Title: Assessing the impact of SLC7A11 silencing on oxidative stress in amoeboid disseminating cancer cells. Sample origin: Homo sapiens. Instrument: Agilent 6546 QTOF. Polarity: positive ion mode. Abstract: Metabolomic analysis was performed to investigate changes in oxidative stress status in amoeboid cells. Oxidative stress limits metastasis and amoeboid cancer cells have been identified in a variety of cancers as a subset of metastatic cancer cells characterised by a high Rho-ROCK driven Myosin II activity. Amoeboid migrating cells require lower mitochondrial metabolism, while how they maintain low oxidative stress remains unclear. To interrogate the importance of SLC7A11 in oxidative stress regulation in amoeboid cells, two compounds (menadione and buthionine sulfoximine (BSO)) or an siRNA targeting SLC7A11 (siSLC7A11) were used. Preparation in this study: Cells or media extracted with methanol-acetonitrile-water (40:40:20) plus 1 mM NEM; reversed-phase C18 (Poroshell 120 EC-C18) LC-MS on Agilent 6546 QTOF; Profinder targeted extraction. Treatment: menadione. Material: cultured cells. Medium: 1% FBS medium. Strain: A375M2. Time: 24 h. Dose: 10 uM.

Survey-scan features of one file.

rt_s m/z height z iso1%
10 532.435 6.0e4 1 37
13 214.916 1.6e5 1 4
13 198.938 6.9e4 1 14
13 140.916 3.8e4 - -
25 136.930 3.7e4 - -
27 126.127 4.7e4 - -
40 236.898 4.1e4 - -
43 102.925 3.9e4 - -
46 214.916 1.7e5 - -
55 218.938 5.9e4 - -
56 376.891 7.2e4 1 4
56 246.933 5.3e4 - -
69 118.920 8.9e4 - -
70 412.860 3.4e4 1 6
90 352.933 1.4e5 - -
92 176.970 8.3e5 1 2
92 140.949 1.2e5 - -
93 158.960 8.4e5 1 2
93 726.838 3.7e4 1 10
99 176.979 4.7e4 - -
99 742.805 4.1e4 - -
103 374.911 9.5e4 - -
106 550.874 6.3e4 - -
107 198.952 2.3e5 - -
119 566.842 1.4e5 - -
129 390.880 2.1e5 1 4
137 220.933 3.8e4 - -
152 412.860 4.6e4 - -
155 196.906 1.5e5 1 2
155 428.827 3.7e4 - -
158 102.925 3.4e4 - -
159 214.917 1.7e5 - -
164 374.902 1.2e5 1 17
165 146.164 5.7e4 1 11
166 180.929 1.5e5 - -
166 396.872 5.7e4 1 38
167 239.965 7.2e4 1 19
168 198.939 2.2e5 1 17
169 102.942 6.3e4 1 13
172 266.914 8.9e4 1 30
172 110.958 6.1e4 - -
172 110.008 5.1e4 1 16
173 182.961 7.1e4 - -
176 129.138 4.2e5 1 8
176 112.111 4.0e5 1 7
176 203.222 9.4e4 1 12
177 226.950 4.8e4 - -
179 286.879 6.0e4 - -
179 264.897 5.7e4 - -
179 354.866 3.9e4 - -
179 422.853 3.3e4 - -
181 186.910 5.5e4 - -
182 164.929 6.2e4 - -
193 537.192 1.7e5 1 22
193 515.210 4.1e4 1 18
194 258.109 7.3e5 1 11
194 280.090 2.0e5 1 13
194 221.017 1.1e5 1 8
194 296.064 3.5e4 1 16
195 104.106 3.7e5 1 6
195 184.072 1.8e5 1 9
195 124.999 1.4e5 1 2
196 166.062 5.5e4 1 7
199 214.005 7.5e4 1 6
200 118.085 5.9e4 1 7
200 164.929 4.7e4 - -
204 138.073 5.1e4 1 7
206 162.111 3.3e5 1 9
207 137.070 6.5e5 - -
207 332.093 7.1e4 1 16
207 103.038 6.8e4 1 6
207 102.091 5.8e4 1 6
208 354.075 4.5e4 1 20
208 652.049 4.1e4 1 20
208 314.083 3.4e4 1 12
210 114.065 4.1e4 1 7
211 122.070 8.4e4 - -
212 573.945 5.2e4 1 13
213 508.000 3.0e5 1 13
213 551.963 1.2e5 1 14
213 1058.955 4.4e4 1 30
214 529.982 2.7e5 1 14
214 1036.973 4.6e4 1 30
215 132.076 4.5e5 1 4
217 664.113 3.0e5 1 26
217 136.061 1.3e5 1 6
217 112.050 6.5e4 - -
217 428.034 6.1e4 1 14
217 348.068 3.4e4 - -
217 484.274 3.4e4 1 22
218 396.258 1.3e6 1 22
218 197.127 2.3e5 1 14
218 686.094 9.0e4 1 30
218 123.054 6.4e4 1 6
218 564.047 5.6e4 1 22
218 313.221 5.0e4 1 22
218 542.065 4.1e4 1 17
218 200.138 4.0e4 1 17
219 271.211 4.4e5 1 15
219 204.122 3.0e5 1 12
219 254.185 2.1e5 1 17
219 328.269 9.6e4 1 20
219 144.101 8.2e4 1 10
219 112.111 6.5e4 1 9
219 129.138 5.5e4 1 9
219 183.112 4.9e4 1 11
219 155.081 4.5e4 1 10
219 272.159 3.9e4 - -
219 340.269 3.9e4 1 19
219 545.976 3.5e4 1 15
220 465.316 2.4e5 1 25
220 453.316 1.7e5 1 28
220 283.211 1.4e5 1 16
220 145.049 5.4e4 1 6
220 169.096 5.1e4 1 13
220 567.957 3.3e4 1 13
221 209.127 6.5e4 1 14
222 202.179 1.1e5 1 13
222 102.090 4.6e4 1 8
222 314.205 3.5e4 1 16
223 524.189 4.4e4 1 25
227 152.070 2.1e5 1 10
227 134.059 1.4e5 1 10
227 124.075 6.7e4 1 11
227 152.944 3.5e4 - -
240 118.920 4.2e4 - -
247 328.269 5.5e4 1 21
249 129.138 5.0e4 1 11
250 112.111 3.9e4 - -
257 154.964 1.0e5 1 7
257 110.975 7.4e4 1 5
257 202.179 3.6e4 1 11
257 330.011 3.5e4 1 28
258 133.031 1.1e5 1 8
258 104.052 9.6e4 1 6
258 272.159 8.6e4 1 13
258 209.127 7.1e4 1 13
258 198.036 6.8e4 1 8
258 270.974 5.6e4 1 10
258 204.121 5.1e4 1 14
258 102.054 5.1e4 - -
258 123.054 4.1e4 - -
259 169.096 1.2e5 1 10
259 150.057 8.9e4 1 7
259 346.990 3.5e4 1 17
259 236.997 3.4e4 - -
260 215.015 8.9e4 1 9
260 363.090 8.3e4 1 15
260 283.211 7.2e4 1 17
260 481.040 7.0e4 1 19
260 158.153 5.9e4 1 13
260 341.109 3.9e4 1 11
261 134.059 1.6e5 1 11
262 152.070 3.3e5 1 9
262 273.050 2.9e5 1 10
262 124.075 6.9e4 1 10
262 170.080 5.2e4 1 12
262 523.108 3.5e4 1 24
263 300.165 7.9e5 1 13
263 251.068 2.2e5 1 12
263 195.111 9.1e4 1 13
263 152.036 7.3e4 1 8
263 539.076 5.6e4 1 21
264 289.015 2.4e5 1 12
265 295.032 1.7e5 1 12
270 489.093 3.6e4 1 24
270 130.049 3.6e4 1 6
270 418.057 3.4e4 1 20
272 464.977 3.8e4 1 14
273 201.086 1.1e5 1 11
274 155.080 1.0e6 1 9
274 126.054 4.8e5 1 8
274 113.070 1.4e5 - -
274 245.049 5.7e4 1 11
275 223.068 1.4e5 1 11
276 239.033 3.3e4 - -
278 414.995 3.8e4 - -
279 171.112 5.3e4 - -
302 118.920 7.3e4 - -
303 236.899 3.8e4 - -
320 185.091 1.9e5 - -
325 158.960 7.3e4 - -
325 253.078 7.0e4 - -
325 231.096 3.6e4 - -
327 344.057 4.6e4 1 14
343 196.906 1.1e5 - -
351 214.917 1.5e5 - -
353 390.880 6.0e4 - -
358 204.122 4.1e4 1 14
370 289.015 6.1e4 1 13
371 273.050 6.4e4 1 11
371 198.952 4.4e4 - -
372 251.068 5.7e4 1 10
375 147.043 3.8e4 1 14
377 136.075 2.7e5 - -
378 165.054 7.5e4 1 13
379 119.048 8.7e4 - -
381 182.080 5.5e4 - -
383 123.043 1.6e5 - -
394 223.068 4.0e4 1 10
